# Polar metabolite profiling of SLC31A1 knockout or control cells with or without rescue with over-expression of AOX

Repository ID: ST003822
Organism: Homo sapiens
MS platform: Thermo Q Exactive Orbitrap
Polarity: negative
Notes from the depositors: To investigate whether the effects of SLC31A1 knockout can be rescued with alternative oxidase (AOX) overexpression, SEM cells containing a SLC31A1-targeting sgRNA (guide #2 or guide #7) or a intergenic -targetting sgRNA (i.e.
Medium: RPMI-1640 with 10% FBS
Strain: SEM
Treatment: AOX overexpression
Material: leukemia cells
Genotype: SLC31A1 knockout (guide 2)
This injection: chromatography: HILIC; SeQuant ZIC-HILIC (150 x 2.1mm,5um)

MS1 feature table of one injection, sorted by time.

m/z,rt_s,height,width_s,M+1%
402.996,719,3.7e5,3,-
427.054,719,3.5e5,3,-
391.034,719,2.9e5,3,-
378.036,719,2.4e5,3,-
458.903,719,1.8e5,3,-
393.049,719,1.5e5,6,-
353.054,719,1.5e5,5,-
260.992,719,1.3e5,6,-
276.988,719,1.3e5,6,-
460.902,719,1.1e5,3,-
350.977,719,9.5e4,6,-
265.020,720,3.3e5,11,-
109.007,720,1.4e5,18,-
171.988,720,9.0e4,31,-
335.063,721,4.1e5,81,-
197.914,721,3.3e5,5,-
454.093,721,1.4e5,44,-
201.041,721,1.4e5,34,-
134.047,721,1.0e5,140,-
193.035,721,1.0e5,35,-
171.030,721,9.6e4,12,-
507.100,721,9.0e4,43,-
491.105,721,8.8e4,55,42
538.085,721,8.8e4,8,-
382.063,721,8.3e4,9,-
297.083,721,8.1e4,11,-
469.084,722,2.5e5,21,-
177.029,723,1.7e5,67,-
171.139,723,1.4e5,222,-
604.071,723,1.3e5,14,-
357.047,723,1.1e5,20,-
393.049,723,1.0e5,5,-
161.036,723,1.0e5,103,-
477.100,723,1.0e5,11,-
274.057,724,9.2e4,14,-
169.992,724,1.5e6,177,-
453.089,724,8.1e5,56,-
226.018,724,4.7e5,85,-
87.009,724,4.7e5,6,-
153.991,724,3.4e5,8,-
166.015,724,1.4e5,80,-
439.074,724,1.2e5,17,-
118.030,724,1.2e5,288,-
121.041,724,9.7e4,344,-
380.053,726,9.2e5,14,-
148.994,726,1.5e5,263,-
449.094,726,1.4e5,18,-
193.008,726,1.3e5,210,-
539.126,726,8.9e4,11,-
257.982,727,1.6e6,5,-
306.986,727,1.5e6,3,14
425.039,727,1.1e6,3,-
363.038,727,8.8e5,18,-
364.992,727,7.4e5,3,16
379.034,727,6.1e5,3,-
259.986,727,2.7e5,5,29
402.996,727,2.3e5,3,-
427.054,727,2.1e5,3,-
276.987,727,9.0e4,6,-
345.047,727,8.7e4,31,-
173.009,727,1.6e6,15,-
338.045,727,3.5e5,12,20
362.042,727,2.4e5,20,-
287.041,727,2.1e5,23,-
237.025,727,1.8e5,14,-
481.977,727,1.2e5,16,-
96.009,727,1.2e5,198,-
393.069,727,1.1e5,65,-
199.171,727,1.1e5,354,-
165.067,727,9.5e4,173,-
140.035,727,8.7e4,350,-
88.004,729,3.6e5,391,-
197.997,729,3.2e5,12,-
112.988,729,2.3e5,8,-
263.041,729,2.1e5,22,-
154.004,729,2.1e5,11,-
369.000,729,1.3e5,20,-
174.013,729,9.9e4,17,-
461.058,730,9.5e5,17,22
364.041,730,1.2e5,15,-
259.046,730,5.3e5,29,13
257.031,730,3.4e5,17,12
421.044,730,2.4e5,14,-
130.023,730,1.7e5,18,-
289.056,730,8.4e4,14,-
320.035,732,2.3e5,15,-
385.063,732,1.0e5,15,12
219.051,732,8.7e4,26,-
142.015,732,8.1e4,51,-
267.072,733,2.5e5,13,-
71.014,733,1.6e5,22,-
247.046,733,1.3e5,20,-
487.072,733,8.3e4,17,17
339.058,735,8.4e5,17,-
259.985,735,3.4e5,3,-
291.036,735,2.8e5,46,-
379.033,735,1.6e5,3,-
391.033,735,1.6e5,3,-
335.044,735,1.5e5,3,-
276.987,735,1.2e5,6,-
350.976,735,1.1e5,5,-
260.992,735,1.1e5,6,-
420.048,735,8.9e4,14,-
112.988,735,2.6e5,6,-
145.051,735,8.8e4,347,-
307.048,736,1.4e5,6,-
153.991,736,1.4e5,8,-
340.061,736,1.1e5,20,-
431.048,738,1.8e5,20,-
197.997,738,1.6e5,17,-
185.987,738,1.3e5,85,-
599.112,738,1.1e5,37,-
379.053,738,9.4e4,40,-
395.969,739,9.8e5,3,-
257.982,739,4.8e5,4,-
307.031,739,5.2e5,12,-
565.105,739,1.4e5,49,-
535.095,739,8.6e4,65,-
378.049,741,1.9e5,34,-
449.058,741,2.1e5,65,23
533.079,741,1.5e5,43,-
403.053,742,1.5e5,22,23
383.047,743,2.9e5,25,17
112.988,743,2.4e5,5,-
405.068,743,1.7e5,54,-
463.074,743,9.8e4,18,-
611.114,743,8.9e4,18,-
249.025,744,1.9e5,14,-
153.991,744,1.4e5,15,-
199.008,744,1.3e5,72,-
134.994,744,1.0e5,14,-
356.027,744,9.1e4,17,-
87.009,746,5.1e5,212,-
257.981,746,1.9e5,5,-
197.979,746,1.0e5,6,-
153.992,746,9.7e4,6,-
341.073,747,1.5e5,18,-
216.015,747,1.2e6,26,-
172.025,747,4.5e5,25,-
141.019,747,2.1e5,46,-
371.026,747,2.0e5,17,-
317.052,747,1.1e5,28,-
312.037,748,3.6e5,17,-
117.986,749,1.3e5,22,-
427.054,749,1.2e5,32,9
217.019,749,1.1e5,17,-
115.004,750,6.5e5,65,-
257.982,750,1.6e5,5,-
293.015,750,1.1e5,3,-
392.048,750,1.0e5,3,-
265.020,750,9.7e4,5,-
391.032,750,9.7e4,3,-
261.025,752,4.8e5,31,11
451.074,752,3.2e5,45,-
229.977,752,2.4e5,66,-
391.053,752,1.4e5,38,-
437.058,752,1.2e5,29,-
317.016,752,9.4e4,20,-
361.042,755,6.9e5,15,-
353.037,755,3.1e5,14,-
387.058,755,2.3e5,23,-
309.047,755,1.6e5,29,-
339.046,755,1.5e5,14,-
381.032,756,1.8e5,12,-
515.090,756,3.0e5,36,-
154.003,758,1.0e5,12,-
567.123,758,8.4e4,15,22
348.030,760,1.4e6,17,-
579.029,760,1.3e5,11,-
409.043,760,9.8e4,25,-
231.051,761,1.3e5,21,-
349.031,761,3.1e5,19,-
187.966,761,2.6e5,15,-
153.990,761,8.3e4,5,-
306.986,762,1.1e6,3,14
257.982,762,8.8e5,3,-
143.976,763,1.4e5,17,-
369.009,763,1.2e5,15,-
285.026,764,1.4e5,23,-
128.035,767,7.7e5,12,-
159.030,767,7.3e5,15,-
189.041,767,1.3e5,40,-
345.059,767,1.1e5,11,-
581.101,767,8.4e4,59,-
231.015,769,8.4e5,15,-
169.015,769,6.9e5,19,-
245.030,769,3.2e5,17,-
303.036,769,3.1e5,50,-
162.894,769,1.2e5,40,-
240.871,769,8.4e4,23,-
493.063,770,9.9e4,28,-
187.025,770,3.0e5,19,-
215.998,770,9.5e4,15,-
219.015,772,2.8e5,23,-
537.104,772,1.8e5,29,19
477.090,773,8.2e4,15,-
157.014,773,2.6e5,23,-
139.004,773,1.1e5,45,-
101.024,775,8.2e5,19,-
128.035,775,7.5e5,23,-
